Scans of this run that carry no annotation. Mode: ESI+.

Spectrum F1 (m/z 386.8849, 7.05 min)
168.0791=23;182.9343=35;183.0509=44;212.8735=6;226.1002=15;250.9468=34;280.8594=29;314.8436=18;330.1798=6;332.8569=27;339.1955=16;350.8586=71;361.8714=23;366.1884=30;368.8700=35;371.3184=11;374.8881=30;381.1903=6;385.2621=28;386.8875=100

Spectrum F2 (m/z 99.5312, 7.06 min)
79.0176=35;87.0035=20;88.0232=74;88.0682=2;91.0299=21;97.0286=100

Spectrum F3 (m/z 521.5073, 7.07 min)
227.9516=5;236.9548=12;241.0717=11;259.9319=17;271.9329=20;292.8965=17;321.9308=21;339.9278=11;342.9281=9;344.8252=5;386.4734=11;395.4861=24;397.8886=15;428.8146=18;433.9293=33;451.4959=13;454.9360=33;459.1890=7;460.5008=25;470.9594=14;475.8037=8;492.8051=15;495.4762=14;498.4943=83;498.6607=4;498.9854=32;501.4830=12;507.4948=100;507.7003=4;507.9857=9;508.5067=16;509.5373=15;512.0150=8;512.3314=7;516.5139=13;518.8218=14

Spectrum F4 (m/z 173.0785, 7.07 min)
105.9717=5;130.0405=24;173.0786=100

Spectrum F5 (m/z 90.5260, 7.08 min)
88.0234=100;88.5313=25

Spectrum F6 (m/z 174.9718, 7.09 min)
146.0389=16;156.9743=8;165.9823=9;172.9707=10;174.9727=100

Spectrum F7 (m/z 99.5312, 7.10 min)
79.0173=56;86.9842=18;88.0224=62;97.0288=100

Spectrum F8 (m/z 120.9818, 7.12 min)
84.9598=100;102.9725=34

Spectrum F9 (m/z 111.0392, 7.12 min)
88.0245=100;92.9878=38;97.0313=88

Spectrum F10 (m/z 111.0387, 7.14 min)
82.0231=27;88.0234=66;97.0287=100;108.0191=39;109.0208=20

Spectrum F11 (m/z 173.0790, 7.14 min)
116.0608=19;152.1788=3;173.0798=100

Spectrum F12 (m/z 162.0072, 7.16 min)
84.9612=59;84.9744=24;125.9870=61;132.9734=33;143.9989=100;162.0060=28

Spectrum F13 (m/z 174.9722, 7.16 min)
148.0508=14;156.9711=23;174.9729=100

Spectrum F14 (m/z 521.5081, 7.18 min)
248.9155=15;254.8790=13;301.9118=29;302.8364=22;310.9112=19;319.9268=20;321.9404=18;339.9016=13;342.9235=23;413.9048=20;419.8533=25;423.8365=16;428.3324=26;429.8354=22;446.1725=24;451.4886=13;452.7859=15;466.8043=25;482.7554=18;487.1268=19;492.8157=14;498.4972=100;498.5605=12;499.0015=19;500.4848=13;500.8945=13;502.2700=20;502.7256=20;503.7995=21;507.4966=100;507.9009=18;508.0049=39;509.8624=16;516.5071=46;516.9866=17;517.5114=25

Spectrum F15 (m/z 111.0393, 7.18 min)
79.0177=84;88.0255=100;97.0314=100;100.0356=60

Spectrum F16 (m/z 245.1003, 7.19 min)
185.1241=21;203.1391=14;233.1586=20;240.1171=13;245.1020=100

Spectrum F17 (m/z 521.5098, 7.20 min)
234.9739=15;265.2528=15;266.8898=19;286.1021=15;287.9691=10;304.8490=4;306.8767=21;312.8337=19;331.8474=16;338.9327=13;339.9402=22;366.8749=16;397.0294=24;409.1674=16;451.4874=12;451.9660=11;452.7968=6;454.2758=21;454.9317=12;480.5005=21;487.3065=22;490.9327=14;497.3155=14;498.4853=73;498.6537=17;499.0184=15;504.8125=9;504.8496=12;506.8164=22;507.2019=10;507.4994=100;508.0055=19;508.5023=16;510.0997=6;516.5095=52;521.5121=5

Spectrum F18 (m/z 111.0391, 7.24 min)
87.0025=100;88.0192=66;90.9789=17;91.0265=42;96.0099=44;97.0231=19;99.0142=93

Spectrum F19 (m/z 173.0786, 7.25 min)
124.9733=18;144.9659=23;156.9632=16;173.0793=100

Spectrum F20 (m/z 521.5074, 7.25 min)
134.9384=25;205.9225=32;238.9537=16;248.9089=12;275.1902=19;303.0813=17;319.9398=28;320.9173=22;321.9317=27;325.1180=8;339.9354=5;350.9041=17;353.3837=17;400.1700=5;403.9135=8;411.9892=16;414.4844=5;421.3017=4;426.8513=16;449.9381=18;454.9420=39;456.8069=19;482.8050=11;495.4187=8;498.4987=76;498.5588=20;505.9549=4;506.8198=10;507.5055=100;509.3972=5;511.8102=19;512.5074=6;512.5626=28;516.9676=9

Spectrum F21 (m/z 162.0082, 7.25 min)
84.9598=22;102.9725=35;115.9675=30;125.9834=17;143.9988=33;162.0095=100

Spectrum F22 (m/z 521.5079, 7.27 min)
117.9956=22;175.9774=27;235.9711=11;262.9256=20;276.9720=14;293.9026=27;299.9315=9;303.8364=15;305.3773=9;320.9208=18;341.9764=23;350.7781=16;350.9065=16;361.2686=10;395.9822=25;407.8952=15;433.4806=24;433.8092=13;433.9464=16;451.4523=24;451.4879=24;451.6587=22;451.9533=11;452.7806=11;470.7618=15;492.8156=13;498.4929=100;499.6627=18;506.8217=12;507.4955=93;507.5457=20;507.9893=18;509.9829=16;511.0150=24;519.0137=13;519.1711=16

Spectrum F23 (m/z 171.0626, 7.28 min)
136.9534=5;148.9619=8;171.0610=100

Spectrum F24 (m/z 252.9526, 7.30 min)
123.1180=62;216.9259=64;234.9417=100;235.9379=70

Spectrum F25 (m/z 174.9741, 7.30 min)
155.4560=24;156.9564=17;174.9757=100

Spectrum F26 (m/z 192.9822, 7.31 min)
120.1471=10;135.0464=39;156.9698=43;165.1006=43;174.9785=100;175.0467=8;183.1170=11

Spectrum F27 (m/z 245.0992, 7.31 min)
185.1247=85;194.1326=100;201.0165=55;227.9452=44

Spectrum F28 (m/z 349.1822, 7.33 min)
159.8715=5;176.0600=8;206.9169=21;235.8970=24;290.8916=10;304.8915=12;321.9017=15;325.1955=12;329.8758=16;331.3002=7;332.8886=6;349.1858=100

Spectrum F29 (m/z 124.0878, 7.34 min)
105.9580=8;124.0861=100

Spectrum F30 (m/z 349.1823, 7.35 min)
74.9745=6;146.0152=6;272.9010=23;290.9018=17;291.9044=41;299.8928=37;307.2196=22;309.0705=38;320.9008=25;322.8813=31;324.8823=21;331.3066=36;342.7760=5;347.2599=21;349.1815=100

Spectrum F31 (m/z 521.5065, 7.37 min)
198.9120=11;258.9571=20;274.9536=32;278.8383=52;287.3604=30;325.0168=34;339.9777=41;367.8781=26;395.4861=29;412.7913=39;418.4425=49;433.9496=61;437.2304=34;451.4840=38;451.9719=22;453.2419=32;472.8041=27;472.8457=26;473.8512=29;486.7989=26;487.8115=24;497.8499=7;498.4963=76;498.9980=32;499.7181=27;506.9842=12;507.4984=100;507.7686=4;508.5119=21;510.9588=25;513.7685=7

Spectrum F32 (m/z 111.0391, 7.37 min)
85.0609=100

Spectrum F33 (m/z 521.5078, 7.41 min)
95.0129=23;99.9845=22;236.9580=17;238.9588=22;247.9317=25;265.8775=17;320.9212=11;340.9272=14;342.8090=22;343.9232=21;370.9836=9;410.8409=23;421.0103=11;451.5015=21;452.9264=13;454.2856=2;459.8163=20;470.8042=7;476.8014=9;486.8513=13;492.3982=23;492.8063=7;499.4962=23;507.4972=100;507.9925=20;516.5109=13;516.9926=21;518.2747=11

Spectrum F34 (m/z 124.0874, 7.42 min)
86.9926=10;124.0882=100

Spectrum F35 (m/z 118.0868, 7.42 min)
118.0852=100

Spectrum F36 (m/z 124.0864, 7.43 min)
83.0613=10;124.0873=100

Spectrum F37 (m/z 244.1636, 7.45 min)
171.0000=63;193.9187=100;209.9563=36;226.9868=75

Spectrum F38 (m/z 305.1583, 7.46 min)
194.9050=8;230.9336=7;276.9267=4;285.2825=8;295.9403=12;305.1538=100

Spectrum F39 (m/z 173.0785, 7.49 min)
79.2821=5;173.0778=100

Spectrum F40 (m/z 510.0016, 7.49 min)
255.1559=33;266.9241=38;294.0470=41;305.3364=47;314.8457=47;318.8425=33;353.9134=37;363.9188=38;376.9648=51;399.2250=5;421.2746=37;446.8503=32;461.3410=35;472.8105=52;478.7823=19;488.8027=33;490.8440=32;493.2376=32;498.4963=94;498.9909=39;506.8256=25;507.4962=100;508.0007=48;508.4139=9;508.4913=17

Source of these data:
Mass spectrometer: maXis
Study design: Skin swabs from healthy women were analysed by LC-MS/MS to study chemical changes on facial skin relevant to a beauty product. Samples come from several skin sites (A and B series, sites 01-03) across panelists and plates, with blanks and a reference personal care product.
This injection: run type: pooled QC; method: C18 reverse phase, ESI positive, maXis
Data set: Shiseido skin samples
